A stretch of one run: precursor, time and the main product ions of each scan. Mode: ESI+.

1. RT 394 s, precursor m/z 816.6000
```
  355.2645   100
  431.2785   68
  184.0749   58
  816.5938   39
  413.2664   35
  799.5809   26
  813.6860   20
  356.2652   17
  782.5634   16
  745.5454   16
  373.2946   15
  419.7459   15
  119.0872   14
  432.2775   14
  764.5582   13
  339.2589   13
  374.2802   12
  414.2639   12
  457.9803   11
  514.5977   11
  589.0026   11
  209.1305   10
```

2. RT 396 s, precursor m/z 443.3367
```
  443.3342   100
  155.0120   29
  401.2233   26
  317.1975   23
  229.0497   16
  299.1894   15
  173.0213   15
  406.2474   14
  419.2386   13
  317.1622   11
  215.1787   10
  76.0218   9
  269.2437   9
  427.3392   9
  130.0518   8
  231.9290   8
  265.2372   8
  300.1840   8
  318.2029   8
  392.2784   8
  400.6648   8
  430.2474   8
```

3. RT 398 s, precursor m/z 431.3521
```
  151.0764   100
  431.3552   84
  152.0757   16
  191.1073   13
  355.2209   12
  177.0970   11
  317.2053   11
  417.1526   11
  153.1289   10
  217.1219   10
  123.0082   9
  161.0376   9
  413.3449   9
  281.1938   9
  149.0114   8
  395.2109   8
  209.1306   8
  231.1395   8
  387.1459   7
  395.8214   7
  144.1420   7
  249.2547   7
```

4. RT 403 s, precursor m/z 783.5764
```
  357.2788   100
  355.2629   79
  184.0715   57
  373.2730   50
  747.5657   48
  358.2862   32
  729.5529   21
  356.2708   17
  765.5700   16
  149.1362   16
  730.5468   15
  339.2685   14
  175.1523   13
  247.1950   12
  525.5049   11
  766.5741   11
  522.5169   11
  227.1525   10
  185.0734   10
  747.5021   10
  356.1252   9
  748.5544   9
```

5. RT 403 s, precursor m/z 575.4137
```
  575.4104   100
  573.2773   10
  136.9395   10
  572.9470   7
  337.2158   7
  157.1078   7
  161.0742   6
  207.0449   6
  208.1466   6
  217.2061   6
  313.2735   6
  527.8973   6
  353.9675   6
  382.9379   6
  441.8925   6
  482.1347   6
  516.9102   6
  537.1069   6
  165.0911   5
  137.0289   5
  192.0201   5
  161.0240   5
```

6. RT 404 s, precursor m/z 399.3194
```
  95.0877   100
  124.1258   98
  397.2827   90
  376.9448   88
  285.0679   85
  337.2018   85
  97.1039   83
  112.9943   83
  237.1885   81
  293.1583   81
  379.3195   81
  95.0488   76
  169.0630   76
  356.1092   71
  272.2086   63
  299.1913   63
  351.2567   63
  203.1784   61
  367.2621   59
  275.1911   56
  234.9707   54
  309.9524   54
```

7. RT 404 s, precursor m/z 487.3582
```
  487.3628   100
  313.2738   14
  314.2810   4
  337.2055   4
  369.2728   3
  360.2765   3
  166.9602   3
  350.0303   3
  152.0031   3
  176.9921   3
  420.9983   3
  83.0847   3
  305.2188   3
  145.0909   2
  191.0266   2
  311.1675   2
  456.8650   2
  485.3345   2
  355.2189   2
  420.6929   2
  300.2522   2
  320.0960   2
```

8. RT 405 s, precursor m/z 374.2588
```
  374.2606   100
  337.2051   32
  338.2120   12
  263.2404   12
  131.0009   11
  81.0683   9
  149.0121   8
  112.0303   6
  319.1934   6
  149.0545   6
  123.1148   4
  133.0867   4
  83.0844   4
  197.1145   4
  319.1503   4
  337.0893   4
  359.2836   4
  151.1393   4
  306.2289   4
  372.1770   4
  280.3033   3
  339.2083   3
```

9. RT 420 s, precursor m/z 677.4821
```
  677.4781   100
  538.5210   72
  536.5511   64
  537.4867   33
  537.5499   28
  539.5199   23
  326.3067   12
  298.3134   11
  538.6009   10
  239.2300   9
  546.3849   9
  172.1707   9
  538.4419   9
  631.3730   9
  291.2815   8
  299.2519   8
  637.2148   8
  284.2820   7
  325.3986   7
  326.8893   7
  410.9580   7
  185.0742   7
```

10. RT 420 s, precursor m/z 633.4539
```
  633.4556   100
  494.5009   10
  630.6946   9
  179.0380   9
  614.4122   7
  337.2627   6
  419.0309   6
  212.0020   6
  256.0902   6
  241.0291   6
  466.2937   6
  613.2780   6
  631.4202   6
  268.9640   5
  305.2421   5
  313.1988   5
  315.2715   5
  437.2449   5
  363.6591   5
  547.3425   5
  185.1390   5
  218.9451   5
```

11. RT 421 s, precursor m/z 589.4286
```
  589.4257   100
  343.1613   11
  326.8710   8
  434.7752   8
  572.3901   6
  179.0810   6
  373.1706   6
  519.1561   6
  407.1811   5
  521.2926   5
  181.0984   5
  311.1743   5
  176.0894   5
  548.0182   5
  221.0690   5
  433.0201   5
  172.0578   4
  538.5134   4
  165.0725   4
  248.2101   4
  305.9023   4
  586.0469   4
```

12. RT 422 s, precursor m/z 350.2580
```
  350.2587   100
  331.2149   14
  161.1379   11
  239.2386   11
  95.0677   9
  131.0038   9
  77.0045   8
  83.0866   8
  295.1901   8
  112.0260   8
  79.0530   7
  146.0871   7
  333.2837   7
  332.2090   7
  149.0119   7
  235.1677   7
  159.0909   6
  216.9157   6
  246.9204   6
  176.0729   6
  314.2661   6
  91.0547   6
```

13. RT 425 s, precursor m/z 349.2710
```
  349.2730   100
  203.1610   7
  97.1066   6
  85.1030   5
  314.1553   5
  219.0781   4
  148.0844   4
  297.8936   4
  271.0967   4
  315.2740   4
  95.0791   4
  313.2503   3
  230.0353   3
  326.2231   3
  347.3384   3
  291.1573   3
```

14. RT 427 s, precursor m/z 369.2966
```
  369.2985   100
  139.0276   10
  86.0955   8
  146.9911   8
  130.9705   8
  346.7636   7
  367.2736   7
  198.9658   6
  266.8621   6
  235.1326   6
  367.1607   6
  97.1010   6
  339.3428   6
  367.3357   6
  257.1168   5
  291.1890   5
  326.2065   5
  360.6504   5
  236.8971   5
  264.1917   5
  338.2133   5
  367.2021   5
```

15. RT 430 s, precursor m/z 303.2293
```
  303.2305   100
  275.1346   9
  228.9355   6
  286.0851   6
  173.1306   6
  269.2358   6
  221.1479   5
  263.1305   5
  276.8704   5
```

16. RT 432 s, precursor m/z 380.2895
```
  85.1061   100
  337.2052   100
  374.2387   72
  258.1077   60
  345.2359   54
  154.9795   52
  337.1671   52
  378.1686   48
  164.0132   46
  307.2442   46
  206.1151   44
  355.1931   44
  219.1416   42
  250.1263   42
  378.2393   42
  341.1887   40
  369.0279   36
  280.9031   32
```

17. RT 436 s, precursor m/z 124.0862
```
  124.0866   100
  84.0590   8
  107.0601   5
```

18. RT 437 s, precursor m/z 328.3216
```
  328.3227   100
  311.2927   17
  95.0865   8
  310.3134   8
  260.9711   5
  285.1523   5
  286.9968   5
  85.1024   5
  267.2714   5
  165.1615   4
  262.9187   4
  309.2644   4
  310.2590   3
  127.1098   3
  272.2657   3
  161.9682   3
  203.0470   3
```

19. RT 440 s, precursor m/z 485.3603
```
  485.3621   100
  313.2727   87
  314.2802   17
  299.2624   10
  482.3186   9
  357.2802   8
  443.9867   8
  132.9849   7
  402.6699   7
  435.2403   7
  483.3804   7
  98.9845   6
  342.3033   6
  394.1833   6
  401.1542   6
  423.1960   6
  154.9954   5
  239.2235   5
  282.9626   5
  422.2232   5
  262.8967   5
  319.0224   5
```

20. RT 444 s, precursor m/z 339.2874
```
  339.2865   100
  337.1041   79
  337.2763   30
  167.1357   5
  190.9538   5
  299.1294   5
  174.0749   5
  207.1414   5
  149.1370   4
  188.1414   4
  130.9959   4
  195.1706   4
  293.0588   4
  83.0834   3
  137.0672   3
  163.1478   3
  316.9990   3
  179.1048   3
```

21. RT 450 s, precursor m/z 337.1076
```
  337.1074   100
  313.2114   15
  331.2159   9
  200.9554   8
  123.0878   7
  80.9451   7
  330.8751   7
  274.8696   7
  141.1152   7
  335.3438   7
  296.1487   6
  95.0890   6
  335.3138   6
  335.2250   6
  82.9431   5
  184.9909   5
  129.0946   5
  153.0215   5
```

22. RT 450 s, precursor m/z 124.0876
```
  124.0863   100
  105.0269   6
  84.0535   5
```

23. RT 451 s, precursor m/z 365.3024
```
  365.3048   100
  363.2865   35
  161.1204   5
  363.0433   5
  142.9873   4
  130.9794   4
  154.9809   3
  202.1378   3
  139.9305   3
  186.0134   3
  341.2512   2
  135.1202   2
  185.0048   2
  199.1483   2
  203.0178   2
  208.2043   2
  298.9751   2
```

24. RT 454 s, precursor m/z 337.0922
```
  335.2299   100
  335.3382   75
  313.1995   65
  142.1205   46
  320.3007   46
  335.3101   46
  335.2638   40
  170.1544   38
  198.8761   38
  250.1825   38
  277.2428   38
  200.0594   33
  227.0714   33
  295.1170   31
```

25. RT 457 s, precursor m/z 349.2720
```
  349.2695   100
  180.8960   9
  347.3424   7
  184.0749   5
  181.9403   5
  191.1784   3
```

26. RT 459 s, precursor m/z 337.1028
```
  337.1073   100
  319.2622   8
  195.0803   7
  298.8799   7
  335.2281   7
  192.1435   7
  290.8976   7
  278.1467   7
  213.0437   6
  255.0905   6
  335.2036   6
  233.0777   6
  231.1568   4
  331.1156   4
  296.9973   4
```

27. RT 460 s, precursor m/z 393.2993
```
  393.2998   100
  391.3138   20
  149.1340   13
  305.2405   12
  184.0755   12
  255.1509   12
  281.8561   9
  198.0223   8
  327.2271   7
  112.0423   7
  391.2444   7
  86.0946   7
  188.1427   7
  136.9315   6
  125.0004   6
  359.2462   5
```

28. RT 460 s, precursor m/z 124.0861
```
  124.0861   100
  97.0294   4
```

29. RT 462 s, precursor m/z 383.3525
```
  109.1012   100
  127.1126   20
  86.0945   10
  339.3485   10
  358.8807   10
  275.2568   8
  338.3405   8
  249.1071   7
  321.3098   7
  381.3376   6
  169.0898   6
  189.1683   6
  340.3394   6
  365.3303   6
  275.2771   5
  110.0996   5
  340.1687   5
  381.2618   5
```

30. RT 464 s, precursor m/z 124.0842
```
  124.0859   100
  83.0603   4
  116.9703   4
  115.9644   3
```

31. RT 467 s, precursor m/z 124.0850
```
  124.0863   100
  115.9668   4
  84.0795   3
  107.0609   3
  83.0589   3
```

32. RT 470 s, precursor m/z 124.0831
```
  124.0867   100
  119.9649   7
  107.0590   4
  82.9805   3
```

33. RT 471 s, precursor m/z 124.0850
```
  124.0862   100
  116.9796   6
```

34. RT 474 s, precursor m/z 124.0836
```
  124.0868   100
  115.9646   5
  83.0584   5
  84.0434   4
  122.0704   4
  80.0506   3
  101.9488   2
  78.0309   2
```

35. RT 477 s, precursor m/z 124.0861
```
  124.0854   100
  83.0618   9
  102.9571   5
  83.0485   5
```

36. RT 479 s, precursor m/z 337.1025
```
  337.1060   100
  335.3038   12
  317.3152   10
  288.8492   7
  83.0902   6
  271.9601   6
  139.0627   6
  260.8751   5
  290.8916   5
  244.8469   5
  317.2870   5
  163.1227   4
  200.9532   4
  186.8800   4
  307.3047   4
  303.1273   4
```

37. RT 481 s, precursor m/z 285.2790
```
  285.2798   100
  103.0756   10
  97.0631   10
  195.1748   9
  86.1013   8
  229.2210   7
  173.1520   6
  188.0583   6
  101.0561   5
  112.0683   5
  216.8887   5
  95.0871   5
  85.1000   4
  97.0998   4
  220.2134   4
  187.1664   4
  206.1779   4
  283.1601   4
  219.1721   4
  153.1207   4
  186.1541   4
  113.1356   3
```

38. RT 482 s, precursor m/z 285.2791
```
  285.2798   100
  85.0993   25
  139.1106   13
  101.0573   11
  103.0735   11
  85.0638   9
  199.1782   7
  223.1826   7
  89.0586   7
  194.8665   7
  95.0849   6
  100.1197   6
  113.1305   6
  99.0414   6
  167.1396   6
  126.1132   6
  149.1296   6
  121.0990   5
  111.0786   5
  135.1191   5
  178.1717   5
  265.2483   5
```

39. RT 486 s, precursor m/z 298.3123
```
  252.8779   100
  184.8889   83
  185.8924   81
  258.2731   63
  186.8943   60
  190.0950   60
  240.2550   56
  262.7706   56
  253.0996   50
  141.1304   48
  85.1005   40
  296.2974   38
  236.1383   35
  253.9091   35
  282.2886   35
```

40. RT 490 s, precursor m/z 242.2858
```
  242.2844   100
  212.1187   6
  141.1621   5
```

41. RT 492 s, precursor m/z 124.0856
```
  124.0866   100
  120.9520   3
  83.0563   2
```

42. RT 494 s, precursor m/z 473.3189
```
  361.1953   100
  417.2566   71
  473.3223   69
  305.1282   38
  362.1943   31
  249.0686   26
  418.2583   24
  471.3366   16
  419.2696   7
  250.0677   6
  277.0348   6
  378.7979   5
  155.0294   5
  212.9882   5
  171.0820   4
  173.0378   4
```

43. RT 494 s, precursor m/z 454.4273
```
  436.4184   100
  454.4302   64
  184.1319   60
  138.1262   19
  451.3730   14
  270.3152   14
  166.1307   13
  408.4066   13
  452.3804   13
  268.2982   12
  184.8931   10
  437.4137   10
  408.4388   8
  409.4289   8
  185.1445   6
  397.9792   6
  99.1150   6
  338.3452   6
  80.9463   6
  436.3499   6
  200.9028   5
  252.8700   5
```

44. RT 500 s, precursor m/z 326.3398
```
  326.3419   100
  284.2902   21
  75.0660   13
  261.8920   11
  282.3142   10
  201.0894   10
  285.2978   10
  184.8957   9
  284.7855   9
  158.9634   7
  179.0883   7
  279.9062   7
  266.0980   7
  192.0400   6
  304.9247   6
  324.3293   6
  222.9909   5
  267.7145   5
  285.2756   5
  174.9604   5
  203.8933   5
  286.9058   5
```

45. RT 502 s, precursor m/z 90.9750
```
  88.0041   100
```

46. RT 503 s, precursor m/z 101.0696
```
  101.0705   100
  76.4294   11
```

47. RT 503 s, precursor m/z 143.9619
```
  121.9659   100
  85.0381   13
  117.9713   10
  117.9888   9
  131.9515   6
  122.9680   6
```

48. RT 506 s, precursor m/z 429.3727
```
  429.3749   100
  427.3094   11
  95.0865   11
  158.9672   9
  226.9548   8
  159.1187   7
  90.9766   5
  161.0964   5
  427.3534   4
  81.0689   4
  177.1640   4
  173.1379   4
  175.1104   4
  427.2672   4
  411.3577   4
  139.1087   3
  123.0471   3
  281.2275   3
  229.1429   3
  258.0055   3
  341.2753   3
  157.0658   3
```

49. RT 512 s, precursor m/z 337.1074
```
  337.1065   100
  167.9230   10
  321.3197   7
  275.2617   6
  93.0583   6
  335.1637   6
  335.3076   6
  293.1655   5
  308.0971   5
  295.1553   5
  205.1995   4
  334.3799   4
  298.1391   4
  335.2119   4
  185.8840   4
  196.8606   4
  197.1836   4
  318.1372   4
```

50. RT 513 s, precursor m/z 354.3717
```
  354.3764   100
  284.2915   18
  285.2974   16
  314.3089   12
  187.1447   11
  294.0964   11
  115.0771   9
  186.9986   9
  286.9850   9
  180.1777   8
  284.2401   8
  338.8672   8
  284.9075   8
  317.0889   8
  158.9677   7
  176.1097   7
  231.1433   7
  331.8986   7
  345.7087   7
  332.3249   6
  312.9855   6
  297.1329   6
```

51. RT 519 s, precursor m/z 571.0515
```
  571.0463   100
  568.5567   22
  300.2846   21
  568.4265   17
  314.2721   15
  555.5831   15
  204.9849   14
  184.8868   13
  346.7793   13
  81.0309   12
  244.1156   12
  389.6944   11
  112.1200   11
  200.9535   11
  543.1096   11
  214.2200   10
  548.3632   10
  187.0327   9
  505.4726   9
  568.5200   9
  336.9356   9
  402.9406   9
```

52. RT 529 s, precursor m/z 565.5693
```
  282.2792   100
  310.3130   95
  565.5692   92
  299.3054   32
  226.9544   32
  158.9664   23
  309.3264   22
  284.8206   21
  283.2887   19
  563.3780   15
  327.3367   14
  90.9766   13
  311.2993   12
  562.4048   10
  240.9339   10
  242.8440   10
  280.6878   10
  281.2810   10
  466.7097   10
  166.1320   9
  282.8211   9
  196.0080   9
```

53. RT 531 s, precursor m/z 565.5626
```
  565.5646   100
  282.2798   58
  310.3112   42
  352.8004   27
  226.9514   23
  299.3094   22
  327.3383   19
  309.3222   13
  283.2836   11
  281.2943   11
  299.2714   6
  90.9745   6
  563.3682   6
  563.4655   6
  311.2968   5
  243.0175   5
  280.3447   5
  301.2990   5
  158.9629   5
  480.9268   5
  261.9062   4
  369.7981   4
```

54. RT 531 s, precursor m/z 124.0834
```
  124.0872   100
  83.0614   2
  116.9766   2
  108.0515   1
```

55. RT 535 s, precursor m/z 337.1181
```
  335.2182   100
  155.0048   45
  184.8911   40
  190.0926   36
  335.2621   36
  335.1581   32
  254.8684   31
  317.2799   31
  267.0957   27
  318.3067   27
  298.2431   25
  308.8909   25
  335.3448   23
```

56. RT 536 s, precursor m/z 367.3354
```
  367.3376   100
  147.1173   18
  161.1357   15
  365.1361   15
  149.1334   12
  135.1177   9
  175.1487   9
  205.1926   8
  282.3123   8
  123.1196   8
  253.8812   7
  148.1223   7
  159.1177   7
  191.1851   6
  95.0845   6
  121.1019   6
  177.1593   6
  109.0986   6
  203.1816   6
  137.1278   5
  185.1325   5
  283.2456   5
```

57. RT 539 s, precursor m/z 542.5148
```
  542.5163   100
  525.5074   34
  524.5000   34
  184.8867   26
  285.2461   14
  506.5023   13
  270.2718   11
  336.8865   11
  284.2867   10
  285.2944   10
  420.2018   10
  252.8738   9
  524.3412   8
  336.9286   8
  355.3476   8
  539.2797   8
  88.0524   8
  311.2897   8
  517.2171   7
  204.0871   7
  204.9851   7
  208.9530   7
```

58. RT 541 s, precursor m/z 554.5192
```
  551.6357   100
  262.2561   28
  536.5054   24
  552.6458   16
  352.8058   15
  87.0441   15
  90.9779   14
  82.9422   14
  534.5137   13
  80.9465   11
  488.7657   10
  384.7624   10
  313.1877   9
  372.1968   9
  535.5040   9
  285.8220   9
  284.8190   9
  378.3412   9
  253.0988   8
  284.0980   8
  158.9625   8
  181.1593   8
```

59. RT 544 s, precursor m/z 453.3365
```
  453.3315   100
  187.0386   66
  205.0486   11
  436.4129   11
  218.9117   11
  184.9023   10
  188.0380   10
  122.0979   9
  143.0751   8
  388.0124   8
  422.2792   8
  115.9626   8
  340.8470   8
  183.1392   7
  203.0487   7
  218.1725   7
  166.1280   7
  226.9519   7
  270.3119   7
  284.8005   7
  336.4034   7
  437.4133   6
```

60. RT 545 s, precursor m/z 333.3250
```
  333.3278   100
  123.0929   33
  317.2849   11
  318.3098   5
  194.8175   5
  148.0839   5
  287.1800   4
  311.0726   4
  221.9834   4
```

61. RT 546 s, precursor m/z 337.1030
```
  337.1051   100
  169.0381   9
  236.2317   9
  80.9420   8
  301.1826   8
  198.9939   8
  279.2475   8
  269.8593   7
  135.0385   6
  217.0378   6
  227.1479   6
  335.1920   6
  319.2057   6
  335.3283   5
  195.0044   5
  318.1707   5
```

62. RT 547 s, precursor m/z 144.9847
```
  121.9661   100
  144.9807   31
  131.9604   10
  123.9631   8
```

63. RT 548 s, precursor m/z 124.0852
```
  124.0865   100
  122.0914   1
  83.0609   1
```

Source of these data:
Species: Homo sapiens
Acquired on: impact
Study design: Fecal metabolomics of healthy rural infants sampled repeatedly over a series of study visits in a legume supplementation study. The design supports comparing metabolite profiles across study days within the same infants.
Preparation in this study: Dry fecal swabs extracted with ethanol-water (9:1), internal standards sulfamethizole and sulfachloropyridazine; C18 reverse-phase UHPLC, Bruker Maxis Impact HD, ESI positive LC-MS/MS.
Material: feces
Time: day 12
Extract: ethanol-water (9:1)
Clinical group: healthy
Method: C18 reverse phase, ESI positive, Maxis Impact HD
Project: Malawi Legume Study
